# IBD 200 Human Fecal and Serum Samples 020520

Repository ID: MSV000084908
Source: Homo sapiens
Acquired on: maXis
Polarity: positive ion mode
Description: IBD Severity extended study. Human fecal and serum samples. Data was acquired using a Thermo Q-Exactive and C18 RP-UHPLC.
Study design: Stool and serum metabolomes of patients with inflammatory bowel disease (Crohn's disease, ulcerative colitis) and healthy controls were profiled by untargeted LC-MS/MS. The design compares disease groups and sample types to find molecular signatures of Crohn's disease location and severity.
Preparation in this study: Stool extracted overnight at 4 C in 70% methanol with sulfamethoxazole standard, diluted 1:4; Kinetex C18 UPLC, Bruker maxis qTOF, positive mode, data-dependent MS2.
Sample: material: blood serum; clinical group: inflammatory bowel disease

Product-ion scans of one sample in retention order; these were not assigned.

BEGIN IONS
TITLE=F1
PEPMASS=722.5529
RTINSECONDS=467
86.0982 9
184.0754 20
462.8025 4
542.5032 13
543.4802 4
666.4839 100
667.4866 32
668.4868 5
720.5512 5
722.5504 10
END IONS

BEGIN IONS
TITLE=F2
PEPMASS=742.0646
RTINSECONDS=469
101.0651 5
133.0883 4
184.0748 100
185.0773 9
599.5047 44
600.5015 7
601.5179 4
603.5357 71
604.5439 21
605.5509 9
666.4832 6
667.4835 8
703.5782 5
704.5857 7
725.5530 48
726.5536 10
END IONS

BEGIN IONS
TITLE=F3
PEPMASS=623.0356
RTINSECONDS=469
331.9572 6
349.9657 5
393.9672 15
395.9721 4
413.9835 9
415.9715 10
455.9860 15
457.9878 5
475.9963 15
477.9905 25
540.0067 74
541.0136 16
558.0166 24
602.0182 5
623.0315 100
END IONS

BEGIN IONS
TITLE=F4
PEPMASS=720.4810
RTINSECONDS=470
86.0963 5
103.0778 4
146.9831 18
147.1020 5
184.0745 56
185.0788 9
221.1438 5
323.1462 4
502.4935 5
520.5105 7
542.4901 87
543.5020 13
666.4837 100
667.4908 8
END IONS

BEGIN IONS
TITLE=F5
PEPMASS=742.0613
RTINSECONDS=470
177.1123 9
184.0752 100
185.0802 5
233.8012 3
271.1493 3
502.3235 5
599.5048 23
600.5055 8
601.5153 4
603.5372 60
604.5501 15
605.5305 4
650.5134 4
666.4822 7
667.5032 3
703.5847 12
704.5959 7
725.5621 34
726.5644 12
727.5530 6
END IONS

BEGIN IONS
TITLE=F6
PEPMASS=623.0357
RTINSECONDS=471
290.9258 4
331.9530 5
351.9624 6
393.9743 14
413.9772 10
415.9752 12
455.9861 11
457.9829 5
475.9946 14
477.9875 29
478.9914 5
540.0058 86
541.0080 9
558.0188 25
623.0304 100
END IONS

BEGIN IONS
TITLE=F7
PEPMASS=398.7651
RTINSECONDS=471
86.0969 19
125.0035 17
163.0177 16
181.0257 8
184.0772 24
264.2690 9
295.1967 11
311.2939 7
313.2057 11
319.1972 100
320.2021 21
321.2117 47
322.2108 7
331.2101 8
337.2080 78
338.2101 20
339.2204 47
340.2233 9
355.2135 10
357.2318 8
358.2392 6
362.2607 6
END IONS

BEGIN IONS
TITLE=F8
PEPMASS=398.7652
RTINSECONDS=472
86.0986 21
95.0873 9
125.0023 12
163.0170 16
166.0653 5
180.9595 5
181.0321 8
184.0764 19
283.2659 5
295.1971 12
311.2972 5
313.2035 17
319.1960 100
320.1982 19
321.2105 78
322.2116 5
331.2163 10
337.2078 85
338.2040 23
339.2202 49
340.2279 11
343.2218 5
END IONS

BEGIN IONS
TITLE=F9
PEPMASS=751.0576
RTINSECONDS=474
184.0763 19
307.3013 7
361.2748 100
362.2762 17
363.2823 7
364.2655 40
385.2745 65
386.2774 19
392.2938 42
462.7850 8
606.5447 11
607.5115 21
608.5097 17
611.5367 13
612.5410 10
666.4856 9
694.5104 17
725.5573 47
726.5578 21
748.5316 12
749.5247 11
751.0604 17
END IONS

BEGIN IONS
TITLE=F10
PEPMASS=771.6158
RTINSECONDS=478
104.1089 5
133.0866 4
173.1013 4
184.0753 100
185.0779 14
186.0809 4
205.1458 4
385.2741 37
386.2735 4
390.2747 15
508.2815 7
633.5201 8
634.5366 4
725.5541 4
753.5797 4
758.5795 9
759.5626 5
760.5751 6
767.5585 9
768.5814 20
769.5892 10
771.6124 9
END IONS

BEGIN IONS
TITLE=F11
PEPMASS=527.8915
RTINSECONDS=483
86.1005 5
313.2077 5
319.1958 35
320.1977 7
321.2121 22
337.2065 32
338.2139 9
339.2188 36
340.2272 7
341.2243 4
343.1947 4
357.2295 6
379.2459 3
380.2559 4
398.7585 6
399.7696 5
419.2549 4
478.3305 100
479.3302 33
480.3336 6
504.3419 6
525.2714 5
END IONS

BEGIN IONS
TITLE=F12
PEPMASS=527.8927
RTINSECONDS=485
295.1925 13
319.1936 29
320.1934 7
321.2137 37
322.2188 9
337.1618 6
337.2073 57
338.2102 7
339.2229 61
340.2221 10
357.2288 14
358.2416 6
388.2531 7
398.7645 14
399.2622 9
399.7687 32
478.3303 100
479.3381 29
491.3238 9
504.3423 11
525.2640 9
526.2990 9
END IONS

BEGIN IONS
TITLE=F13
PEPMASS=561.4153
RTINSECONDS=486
199.0055 4
261.1921 4
313.2154 4
339.2246 8
369.2162 4
478.3347 5
506.3683 4
559.1407 5
559.3828 10
561.4138 100
END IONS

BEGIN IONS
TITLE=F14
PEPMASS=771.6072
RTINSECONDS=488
184.0754 100
185.0777 10
385.2747 14
386.2888 4
390.2766 4
END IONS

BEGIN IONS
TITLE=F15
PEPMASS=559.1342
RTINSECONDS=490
73.0480 6
95.0875 5
319.1996 4
321.1874 4
357.0689 6
559.1329 100
END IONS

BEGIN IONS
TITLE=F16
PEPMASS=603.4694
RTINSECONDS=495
87.0470 5
321.2111 56
322.2139 15
339.2211 100
340.2201 8
469.3397 4
478.3199 3
END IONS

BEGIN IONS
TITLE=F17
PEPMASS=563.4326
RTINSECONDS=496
97.1051 4
175.1475 3
247.1687 15
248.1700 4
265.2558 6
339.2520 100
340.2526 14
343.1961 8
426.3209 5
478.3295 6
502.3231 3
506.3584 9
561.4103 9
563.4258 20
END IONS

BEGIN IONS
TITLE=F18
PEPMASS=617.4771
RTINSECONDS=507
133.0861 6
175.1340 5
254.9233 5
333.9530 7
351.9651 10
393.9706 23
395.9749 4
413.9743 12
415.9713 9
455.9862 19
457.9785 7
475.9966 13
477.9897 48
540.0082 93
558.0203 24
585.4232 6
599.4586 6
601.4968 6
602.0178 4
615.1718 5
615.4559 100
617.4706 53
END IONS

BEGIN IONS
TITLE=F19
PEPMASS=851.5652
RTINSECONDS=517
133.0901 10
146.9845 8
147.1012 11
184.0752 100
271.1348 6
341.2144 5
599.5002 5
666.4745 5
721.4684 7
723.4960 10
725.5521 6
780.5429 34
781.5488 10
782.5613 28
783.5676 22
784.5856 6
806.5555 5
END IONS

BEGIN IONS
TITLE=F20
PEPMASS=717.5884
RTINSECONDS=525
67.0554 3
89.0608 7
158.0953 5
184.0747 100
575.5053 33
576.5046 18
577.5117 4
END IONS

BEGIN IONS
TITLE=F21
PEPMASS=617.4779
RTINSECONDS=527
125.9933 4
138.0570 9
264.2712 8
290.9294 4
331.9497 11
335.2164 10
337.2333 9
339.2558 13
349.9581 5
393.9733 12
395.9750 8
413.9730 11
415.9691 4
455.9858 9
457.9774 4
475.9947 13
477.9875 32
519.9966 4
540.0014 54
558.0114 21
615.4577 74
617.4700 100
END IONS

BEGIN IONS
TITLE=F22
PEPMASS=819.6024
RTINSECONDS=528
89.0621 3
133.0872 3
184.0745 100
185.0765 13
186.0826 4
804.5576 5
815.5677 3
815.6913 18
816.5757 6
816.6965 19
817.5629 4
817.7064 5
819.6084 7
END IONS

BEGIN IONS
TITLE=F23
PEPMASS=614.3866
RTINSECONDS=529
122.0342 31
133.0856 36
138.0565 62
153.0921 30
168.0675 100
169.0694 36
204.0874 47
264.2713 58
279.2351 33
329.2460 78
330.2545 37
337.2363 39
339.2543 66
366.1361 47
502.4992 30
521.5107 29
611.2977 41
611.3463 37
611.4233 38
612.4714 26
END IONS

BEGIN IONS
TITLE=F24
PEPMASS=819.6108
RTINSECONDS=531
184.0746 100
185.0791 5
186.0812 5
815.6932 24
816.5482 4
816.5910 7
816.6993 22
817.5867 6
817.6996 8
END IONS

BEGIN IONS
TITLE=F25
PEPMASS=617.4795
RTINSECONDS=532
125.9933 2
248.9800 2
329.9571 3
331.9530 4
337.2402 7
338.2422 2
339.2507 17
340.2561 3
351.9616 2
353.9572 2
354.9361 2
393.9723 4
413.9765 4
415.9787 3
455.9883 6
475.9936 7
477.9922 6
540.0054 25
558.0107 8
615.4597 10
615.5836 2
617.4744 100
END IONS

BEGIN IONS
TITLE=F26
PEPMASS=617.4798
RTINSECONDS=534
81.0726 2
89.0599 3
123.0411 2
331.9505 2
335.2294 2
337.2371 6
339.2509 28
340.2551 5
341.2534 2
358.0702 2
393.9697 8
413.9847 2
415.9715 4
455.9883 4
475.9981 4
477.9904 8
494.0042 2
540.0027 28
558.0209 12
615.4563 6
615.5825 2
617.4738 100
END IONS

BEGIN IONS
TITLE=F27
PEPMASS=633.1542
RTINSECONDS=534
140.0674 2
184.0729 2
223.0619 2
224.0666 1
231.1848 1
266.9955 2
268.0018 1
268.9989 2
283.0495 2
285.0098 2
287.0197 1
300.0697 3
344.0316 1
356.0687 4
357.0730 3
477.2056 2
556.3885 1
629.5052 2
630.4822 1
631.4369 1
631.4818 1
633.1493 100
END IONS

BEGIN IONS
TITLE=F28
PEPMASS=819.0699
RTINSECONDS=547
184.0748 100
185.0793 5
186.0787 3
806.5632 7
808.5759 15
809.5807 6
810.5850 3
814.6853 5
815.6945 33
816.5808 8
816.7013 14
END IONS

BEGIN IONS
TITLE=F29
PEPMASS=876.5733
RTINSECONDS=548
101.0597 8
133.0931 14
177.1083 6
184.0744 87
185.0739 6
237.1652 10
263.1858 5
302.1818 9
305.9832 6
509.3474 6
604.5456 7
747.4891 10
749.5068 16
750.5124 6
806.5727 12
807.5574 23
808.5814 100
809.5919 64
810.5850 24
876.5734 5
END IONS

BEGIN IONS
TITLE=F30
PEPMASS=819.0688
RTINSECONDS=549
184.0750 100
185.0782 8
749.5062 3
769.4666 4
806.5610 5
808.5730 13
809.5902 5
815.5551 5
815.6933 32
816.5843 11
816.6993 21
END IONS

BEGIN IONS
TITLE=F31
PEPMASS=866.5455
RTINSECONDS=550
81.0697 5
177.1148 10
184.0741 33
247.1670 11
262.0518 5
393.2917 7
476.4097 16
477.4123 6
603.5314 100
604.5372 47
605.5328 7
625.5112 16
697.5223 6
723.5360 8
749.4989 12
750.5101 13
804.5587 5
806.5709 13
807.5921 9
808.5779 89
809.5816 41
810.5716 12
END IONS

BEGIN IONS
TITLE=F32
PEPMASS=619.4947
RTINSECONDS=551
289.9426 3
331.9561 5
333.9487 3
337.2374 12
338.2362 4
339.2509 80
340.2529 18
341.2531 4
393.9735 8
413.9806 7
414.9631 2
415.9711 8
455.9873 7
475.9973 14
477.9887 28
509.1795 4
540.0043 66
541.0046 6
558.0185 19
559.0215 3
617.4718 41
619.4898 100
END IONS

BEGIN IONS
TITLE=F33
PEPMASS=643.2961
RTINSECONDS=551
101.0614 5
133.0876 5
257.1322 4
361.2327 28
461.3044 4
640.4523 5
641.4763 18
643.2905 100
END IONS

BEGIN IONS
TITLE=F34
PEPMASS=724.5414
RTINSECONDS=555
86.0983 11
89.0636 12
133.0882 16
146.0026 10
164.0119 15
184.0742 100
203.1815 9
337.2760 31
339.2925 17
361.2723 21
540.4755 52
541.4755 10
543.4947 11
585.5250 53
586.5280 11
664.4650 49
665.4675 27
666.4792 17
668.4952 14
679.4574 12
680.4730 11
722.5114 22
END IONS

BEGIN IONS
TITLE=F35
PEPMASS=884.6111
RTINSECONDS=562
89.0626 2
133.0856 2
184.0761 4
268.0080 1
281.1829 2
283.0194 10
283.9985 4
286.0002 2
305.9829 4
325.0060 2
603.5327 2
623.4958 2
627.5433 3
643.5113 1
745.4821 1
769.4813 1
816.5862 2
828.5478 4
882.4795 4
884.6017 100
END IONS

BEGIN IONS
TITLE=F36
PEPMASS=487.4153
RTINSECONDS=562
321.1048 4
485.3916 27
487.4116 100
END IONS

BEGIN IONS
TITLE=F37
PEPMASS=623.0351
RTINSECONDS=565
125.9945 6
269.9378 4
289.9440 4
331.9532 9
339.2518 15
340.2554 5
351.9603 8
393.9726 10
413.9774 8
415.9715 6
455.9859 8
457.9820 6
475.9937 13
477.9890 28
540.0043 81
541.0092 6
558.0139 25
619.4985 9
620.4932 7
621.4955 4
623.0300 100
END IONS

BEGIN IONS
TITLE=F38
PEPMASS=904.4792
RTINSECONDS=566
83.0872 4
177.1110 4
184.0747 18
283.0201 9
289.9932 6
303.9817 10
305.9815 100
306.9790 7
307.9824 9
324.9904 4
374.2401 8
475.2800 4
528.0880 4
602.2436 9
603.2438 5
778.3754 4
808.5529 4
834.5785 4
887.4723 4
902.4794 4
902.7196 5
904.4683 72
END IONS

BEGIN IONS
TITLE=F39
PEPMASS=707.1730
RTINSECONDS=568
184.0748 100
185.0792 9
707.1635 43
END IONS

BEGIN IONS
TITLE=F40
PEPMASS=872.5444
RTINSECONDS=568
103.0741 4
131.0703 4
133.0877 6
146.9841 8
184.0773 27
185.0752 5
275.9644 4
478.3360 8
603.5087 4
621.4725 12
622.4835 10
625.5112 4
745.4733 23
746.4809 16
749.5046 9
750.5146 4
804.5462 100
805.5485 47
806.5560 21
807.5600 4
808.5772 20
809.5785 10
END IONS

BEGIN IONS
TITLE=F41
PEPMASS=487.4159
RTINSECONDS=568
283.2658 6
429.2187 7
430.2643 6
485.3783 7
487.4117 100
END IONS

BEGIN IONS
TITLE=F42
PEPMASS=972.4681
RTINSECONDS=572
146.9854 6
485.2982 5
565.0369 4
599.5072 4
631.4280 4
745.4805 14
746.4709 7
746.5043 8
747.4995 5
804.5483 100
805.5506 43
806.5505 11
808.5848 16
809.5825 11
968.6602 4
969.6803 5
END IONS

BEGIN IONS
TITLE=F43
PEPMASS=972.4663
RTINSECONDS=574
89.0685 5
123.1254 5
294.1424 5
325.0013 6
621.4792 8
622.4831 5
711.5433 6
745.4768 27
746.4750 7
804.5510 100
805.5533 67
806.5678 21
807.5532 10
808.5771 21
809.5742 9
810.5867 6
END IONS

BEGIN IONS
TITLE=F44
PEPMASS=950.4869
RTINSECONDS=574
101.0641 5
184.0737 100
305.9799 6
510.2371 6
745.4827 8
746.4916 5
782.5681 55
783.5685 19
784.5714 10
785.5688 10
786.5966 18
787.5873 14
804.5447 48
805.5502 24
806.5601 17
808.5792 32
809.5762 11
810.6027 10
904.4813 15
905.4832 9
END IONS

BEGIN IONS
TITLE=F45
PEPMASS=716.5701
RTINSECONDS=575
184.0742 100
252.2709 6
264.2703 27
265.2726 5
506.4954 5
518.4939 10
519.4918 4
520.4989 5
536.5025 5
537.5101 4
698.5584 3
713.5261 5
END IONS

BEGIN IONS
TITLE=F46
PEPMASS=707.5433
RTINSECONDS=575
103.0777 4
184.0746 100
185.0753 5
563.5396 4
564.5421 3
652.4684 8
704.5837 4
705.5628 4
705.6078 4
707.5449 20
END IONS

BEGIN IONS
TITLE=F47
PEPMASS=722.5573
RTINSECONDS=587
101.0637 2
125.0022 4
133.0884 2
184.0748 53
185.0767 7
215.1450 2
279.2824 2
292.3085 2
337.2737 9
363.2891 8
364.2579 4
364.2931 2
664.4661 2
666.4882 2
685.4382 5
686.4418 2
719.5812 3
720.5623 3
722.5501 100
END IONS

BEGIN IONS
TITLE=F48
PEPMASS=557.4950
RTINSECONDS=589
163.0730 5
179.0699 7
223.1001 7
267.1194 5
296.1472 6
309.1305 6
555.4639 45
557.4885 100
END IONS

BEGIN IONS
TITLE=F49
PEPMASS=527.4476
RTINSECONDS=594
177.0929 5
195.0987 5
524.5452 5
525.2880 13
525.3260 9
525.4195 15
527.4443 100
END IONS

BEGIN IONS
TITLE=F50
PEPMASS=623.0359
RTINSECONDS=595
236.2390 4
289.9459 3
290.9284 4
331.9546 6
393.9686 8
413.9749 6
415.9724 8
455.9873 12
475.9921 11
477.9865 27
540.0045 71
541.0092 9
558.0161 22
623.0302 100
END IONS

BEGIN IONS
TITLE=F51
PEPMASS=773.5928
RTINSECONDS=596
184.0745 100
185.0774 5
307.2979 4
341.3059 4
342.3110 4
385.2741 44
386.2740 9
392.2903 8
628.5374 16
629.5403 10
END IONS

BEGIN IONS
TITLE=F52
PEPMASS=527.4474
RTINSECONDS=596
95.0881 6
104.1097 7
123.0443 6
169.0484 5
195.1048 10
197.0832 5
223.0983 6
253.1025 5
267.1188 5
353.1924 7
524.2604 6
525.4218 5
527.4418 100
END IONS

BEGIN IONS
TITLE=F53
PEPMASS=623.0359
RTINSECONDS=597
236.2402 7
262.2547 4
289.9438 6
309.9497 5
331.9595 9
351.9609 9
393.9707 12
395.9666 5
413.9769 6
415.9718 12
455.9892 15
457.9843 5
475.9943 11
477.9888 30
540.0034 96
541.0050 9
558.0159 32
559.0164 4
623.0304 100
END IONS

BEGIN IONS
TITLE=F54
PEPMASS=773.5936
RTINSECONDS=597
184.0749 100
185.0766 6
294.3126 3
307.3008 5
355.0724 7
371.1026 5
385.2739 42
386.2789 7
392.2918 9
628.5369 16
629.5414 10
635.5380 4
END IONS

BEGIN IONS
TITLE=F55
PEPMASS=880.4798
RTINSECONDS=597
103.0749 4
184.0749 44
185.0767 6
258.9622 7
283.0226 6
303.9867 8
305.9814 100
306.9810 22
307.9793 9
407.2260 5
478.3348 5
621.4970 6
694.4839 5
780.5586 5
808.5713 6
809.5889 14
809.6733 5
820.5405 5
876.6808 8
877.6719 9
878.4852 10
880.4710 82
END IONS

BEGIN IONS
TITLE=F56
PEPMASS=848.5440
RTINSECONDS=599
89.0629 6
133.0812 6
146.9831 14
147.1042 5
184.0734 40
265.2029 5
393.3109 4
478.3289 5
502.3225 10
503.3352 7
575.5040 7
577.4824 4
597.4767 12
598.4839 7
721.4817 23
722.4839 19
745.1627 4
780.5471 100
781.5543 66
782.5500 20
845.6474 4
846.6024 6
END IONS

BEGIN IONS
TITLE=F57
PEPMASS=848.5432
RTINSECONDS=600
133.0884 8
146.9820 9
147.1032 5
184.0752 46
185.0787 4
415.1953 5
502.3362 6
563.3381 4
597.4852 12
721.4640 18
722.4802 26
780.5457 100
781.5489 57
782.5657 17
785.5230 5
837.5325 4
844.6092 6
845.5693 6
845.6080 5
END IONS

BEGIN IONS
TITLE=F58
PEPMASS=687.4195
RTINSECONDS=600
184.0747 89
185.0789 4
251.0946 3
461.3847 3
684.5500 6
685.3737 13
685.4354 23
685.5640 27
687.4133 100
END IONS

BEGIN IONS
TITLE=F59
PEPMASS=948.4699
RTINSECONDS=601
146.9834 3
184.0763 4
597.4854 8
721.4745 26
722.4728 16
780.5456 100
781.5511 50
782.5560 22
783.5522 4
804.5419 4
805.5308 3
812.5050 3
880.4712 5
END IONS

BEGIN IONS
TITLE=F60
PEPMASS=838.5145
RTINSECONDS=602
86.0968 3
184.0750 100
185.0780 12
262.0519 3
721.4719 5
780.5494 28
781.5573 10
782.5543 3
834.5955 13
835.5951 11
835.6669 4
836.6106 10
838.5120 6
END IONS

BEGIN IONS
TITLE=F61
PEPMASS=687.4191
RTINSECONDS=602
184.0743 100
185.0772 7
558.3619 4
683.5606 5
684.3699 5
684.5163 3
685.3396 6
685.4388 27
685.5715 29
687.4183 45
END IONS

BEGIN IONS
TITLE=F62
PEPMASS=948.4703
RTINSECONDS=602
184.0764 5
721.4814 12
780.5474 100
781.5510 33
782.5507 13
804.5624 3
808.5807 3
END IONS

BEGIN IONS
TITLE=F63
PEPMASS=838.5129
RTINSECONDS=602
146.9837 5
184.0750 100
185.0780 9
597.4830 5
721.4661 5
722.4763 4
780.5446 22
781.5526 10
834.5906 12
835.5966 7
835.6611 4
836.6128 13
838.5085 4
END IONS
